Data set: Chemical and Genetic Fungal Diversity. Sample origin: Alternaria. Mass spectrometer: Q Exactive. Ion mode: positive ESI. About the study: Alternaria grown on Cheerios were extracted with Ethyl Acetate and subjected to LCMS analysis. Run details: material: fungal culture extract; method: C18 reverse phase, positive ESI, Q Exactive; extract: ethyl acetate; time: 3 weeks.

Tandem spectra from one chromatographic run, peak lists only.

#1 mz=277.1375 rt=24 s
mz,intensity
93.070,22
111.044,87
127.072,46
139.072,999
151.073,26
203.070,62
205.086,29
231.065,138
233.080,63
237.073,35
259.060,155
261.075,23
277.140,44

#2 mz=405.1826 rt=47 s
mz,intensity
95.049,81
95.085,40
116.965,33
139.038,52
161.054,560
173.054,999
180.997,43
193.081,78
205.081,840
209.128,38
214.086,80
237.107,88
249.106,230
278.049,173
285.088,294
303.097,332
343.146,715

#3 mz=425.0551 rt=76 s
mz,intensity
95.049,39
101.005,37
103.061,46
113.060,49
135.026,145
139.021,56
141.000,266
149.041,44
151.038,44
151.072,125
159.026,121
163.021,162
167.016,135
177.037,419
183.098,63
205.031,999
206.035,45
223.042,141
223.092,44
241.051,47
254.048,199
425.058,43

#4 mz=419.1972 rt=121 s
mz,intensity
121.028,74
161.054,88
193.081,31
205.081,698
206.083,29
237.107,195
249.107,999
250.110,49
419.199,146

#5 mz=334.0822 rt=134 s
mz,intensity
95.049,50
111.044,37
121.028,208
135.044,39
141.088,32
151.073,30
153.088,86
158.974,94
165.088,73
176.984,38
177.054,84
181.083,55
215.037,53
252.030,67
270.042,703
271.047,40
288.052,909
289.055,65
293.058,999
294.061,67
311.068,238
334.084,76

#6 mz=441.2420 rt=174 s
mz,intensity
151.072,313
153.088,326
165.088,634
166.093,28
177.088,20
181.083,70
183.099,320
195.099,999
196.102,48
197.114,30
213.109,20
215.125,28
227.125,271
298.128,59
345.163,130
377.190,26
409.217,44

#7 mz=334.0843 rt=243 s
mz,intensity
158.974,85
176.984,46
229.122,27
241.085,55
252.030,72
270.042,629
271.044,48
288.052,739
289.056,52
293.058,999
294.061,82
299.091,39
311.068,247
317.103,23
334.084,219

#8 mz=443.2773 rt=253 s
mz,intensity
85.066,87
95.051,67
109.067,65
113.061,65
121.067,152
123.082,99
137.098,91
165.091,132
179.106,112
227.142,139
243.173,52
265.158,69
283.169,109
295.204,62
311.200,130
329.210,168
389.247,80
407.257,327
408.260,52
425.267,999
426.271,183
443.283,613

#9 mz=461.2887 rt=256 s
mz,intensity
67.054,177
85.065,695
95.049,205
113.059,643
123.080,163
265.158,290
267.174,164
283.169,390
285.185,151
295.205,291
311.199,115
313.216,187
316.153,222
349.215,118
367.226,140
385.236,336
389.247,171
407.257,494
425.268,754
443.278,935
444.282,162
461.292,999

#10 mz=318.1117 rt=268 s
mz,intensity
81.070,29
95.049,34
107.085,32
133.101,28
134.096,32
153.018,59
155.033,37
179.106,29
207.064,43
229.073,31
236.058,34
254.069,103
259.059,184
272.080,999
273.082,60
277.087,45
277.140,36
278.051,30
287.039,30
290.090,289
295.096,221
301.143,82

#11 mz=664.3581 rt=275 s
mz,intensity
224.164,11
231.065,15
286.143,8
298.143,9
326.137,9
340.153,100
341.155,8
358.164,54
381.177,9
394.201,11
422.193,10
453.237,23
461.243,17
478.269,43
490.265,9
495.264,8
506.261,26
550.290,127
551.292,22
560.270,11
578.285,34
664.358,999

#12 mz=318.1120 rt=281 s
mz,intensity
69.958,27
81.070,23
95.049,45
107.085,42
133.101,32
147.091,115
153.018,60
155.033,37
179.106,34
207.065,46
223.095,23
236.058,39
254.069,106
272.080,999
273.083,55
277.085,42
278.049,26
290.091,286
295.096,246
301.143,69
313.106,31
318.112,32

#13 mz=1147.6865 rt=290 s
mz,intensity
435.266,25
453.274,55
463.258,42
479.253,125
497.263,21
565.325,40
593.321,999
594.324,121
1044.625,29
1147.689,27

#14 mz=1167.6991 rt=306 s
mz,intensity
560.340,22
574.355,27
588.335,989
589.338,135
602.351,999
603.354,138

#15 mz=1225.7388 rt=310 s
mz,intensity
574.358,31
602.351,999
603.354,166
646.376,667
647.379,112

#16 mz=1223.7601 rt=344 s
mz,intensity
360.224,24
588.372,21
616.365,999
617.368,117
630.380,562
631.383,70

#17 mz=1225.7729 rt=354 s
mz,intensity
602.387,22
616.365,79
617.368,92
618.380,969
619.384,135
630.380,999
631.384,214

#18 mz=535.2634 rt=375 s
mz,intensity
62.982,25
104.992,799
117.054,23
407.254,999
408.258,139
429.236,483
430.240,73
448.281,91
467.275,55
489.258,328
490.262,60
495.267,23

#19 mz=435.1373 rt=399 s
mz,intensity
55.054,31
83.049,39
111.080,35
251.070,40
274.220,27
306.047,43
307.097,115
308.102,55
321.107,30
333.088,120
334.091,403
335.085,999
336.089,101
336.134,69
337.138,43
347.121,26
372.107,42
373.101,78
391.112,32
393.128,30
416.317,26
435.138,129

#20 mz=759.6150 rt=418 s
mz,intensity
60.081,22
86.096,94
124.999,44
184.073,999
185.076,67
759.607,319

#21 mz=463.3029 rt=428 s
mz,intensity
69.070,7
81.070,5
95.086,6
111.041,10
127.036,12
171.063,10
183.041,6
199.094,7
337.161,17
337.272,10
377.192,10
463.302,999

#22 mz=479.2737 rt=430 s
mz,intensity
69.070,12
81.070,13
86.096,29
95.085,12
109.101,12
306.277,10
308.294,29
337.272,12
353.208,344
354.211,37
394.167,31
394.234,13
412.178,112
413.181,16
430.190,11
435.195,49
479.275,999

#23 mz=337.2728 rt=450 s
mz,intensity
55.054,293
57.034,254
57.070,133
67.054,691
69.070,634
79.054,152
81.070,999
83.085,481
91.054,116
93.070,239
95.085,917
97.101,329
107.085,192
109.101,518
119.085,128
121.101,219
123.117,250
133.101,162
135.117,141
147.116,137
161.132,109
263.236,119

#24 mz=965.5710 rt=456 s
mz,intensity
355.223,223
356.227,24
481.291,999
482.294,151
507.270,717
508.273,116

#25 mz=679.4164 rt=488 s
mz,intensity
86.096,31
125.000,13
184.073,375
185.077,20
219.174,18
401.227,9
412.156,23
421.141,9
438.142,16
465.131,57
609.260,57
637.293,15
679.415,999

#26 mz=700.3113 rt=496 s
mz,intensity
306.278,33
307.282,21
659.285,999
660.288,228
700.311,162

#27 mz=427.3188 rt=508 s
mz,intensity
57.070,131
69.070,807
81.070,140
83.085,228
95.085,141
97.065,179
107.085,116
109.065,89
109.101,84
121.101,73
135.116,72
173.096,73
173.132,91
191.106,144
267.174,126
269.189,77
285.185,74
349.251,144
367.262,155
381.314,71
409.310,139
427.325,999

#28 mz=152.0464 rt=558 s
mz,intensity
78.999,37
88.004,318
89.002,93
97.009,99
98.007,25
100.014,63
111.020,999
112.018,275
115.964,72
133.974,38
138.980,41

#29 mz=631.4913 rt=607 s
mz,intensity
67.054,248
69.070,230
79.054,129
81.070,332
83.085,139
93.070,272
95.085,271
105.070,133
107.085,182
109.101,195
121.101,130
133.101,149
135.116,131
147.117,138
151.111,249
161.132,147
241.070,130
277.216,553
337.273,330
351.251,168
613.480,396
631.488,999

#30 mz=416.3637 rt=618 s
mz,intensity
150.067,267
151.075,999
152.082,110
164.083,48
177.091,45
191.106,277
192.110,28
200.092,25
205.122,25
398.269,20
416.364,781

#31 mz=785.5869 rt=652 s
mz,intensity
67.054,29
81.070,28
86.096,105
95.085,34
109.101,37
124.999,46
184.073,999
185.076,49
309.278,58
489.353,37
529.348,56
613.477,32
785.588,207

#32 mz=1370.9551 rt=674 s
mz,intensity
327.077,28
383.139,137
384.143,33
439.202,398
440.205,140
495.264,999
496.268,386
497.271,62
551.327,587
552.331,256
553.334,41
607.389,464
608.393,232
609.395,41
663.451,655
664.455,361
665.458,75
708.508,69

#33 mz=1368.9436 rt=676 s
mz,intensity
327.076,27
383.140,140
439.202,439
440.205,54
495.264,999
496.268,138
551.327,558
552.331,81
607.389,421
608.392,72
663.451,615
664.454,118

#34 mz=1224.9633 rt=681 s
mz,intensity
282.278,113
300.289,47
306.278,999
307.283,85
324.289,383
325.292,35
327.077,37
383.139,118
439.202,265
440.205,39
495.264,544
496.268,82
551.327,276
552.331,47
562.517,43
607.389,276
608.393,56
663.451,226
664.455,50

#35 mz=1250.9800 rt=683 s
mz,intensity
306.278,999
307.284,81
308.294,358
309.301,25
324.289,324
325.292,25
326.304,131
327.077,53
383.139,185
439.202,400
440.205,48
495.265,691
496.268,100
551.327,316
552.331,50
588.534,37
607.389,253
608.393,42
663.451,201
664.455,38

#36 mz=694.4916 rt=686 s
mz,intensity
57.070,81
60.045,42
327.078,52
383.139,183
439.202,545
440.207,68
495.265,999
496.268,201
551.328,485
552.329,106
607.390,423
608.394,122
663.452,436
664.456,137
676.648,37

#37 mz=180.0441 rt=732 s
mz,intensity
56.965,900
57.070,128
72.937,35
97.991,457
98.961,67
111.968,78
113.963,144
116.002,260
116.972,999
120.044,125
121.064,38
129.979,32
131.974,65
138.055,31
138.091,33
139.018,95
139.988,751
148.051,70
148.961,47
154.990,40
157.057,144
171.977,35

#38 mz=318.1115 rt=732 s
mz,intensity
95.049,35
107.085,35
133.101,28
153.018,68
155.034,51
179.106,33
207.065,63
236.057,45
244.860,31
254.069,122
254.843,28
272.080,999
272.854,70
273.083,56
277.086,79
290.090,303
295.096,384
295.868,29
296.098,33
301.143,97
313.107,49
318.111,120

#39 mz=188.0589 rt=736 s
mz,intensity
57.070,211
84.960,356
88.021,85
102.970,85
113.963,127
121.973,56
122.961,132
123.964,198
125.986,85
126.972,112
131.974,85
140.951,45
142.967,97
143.997,186
146.981,133
148.018,118
153.987,69
156.038,54
164.983,999
165.982,166
166.029,294
167.012,62
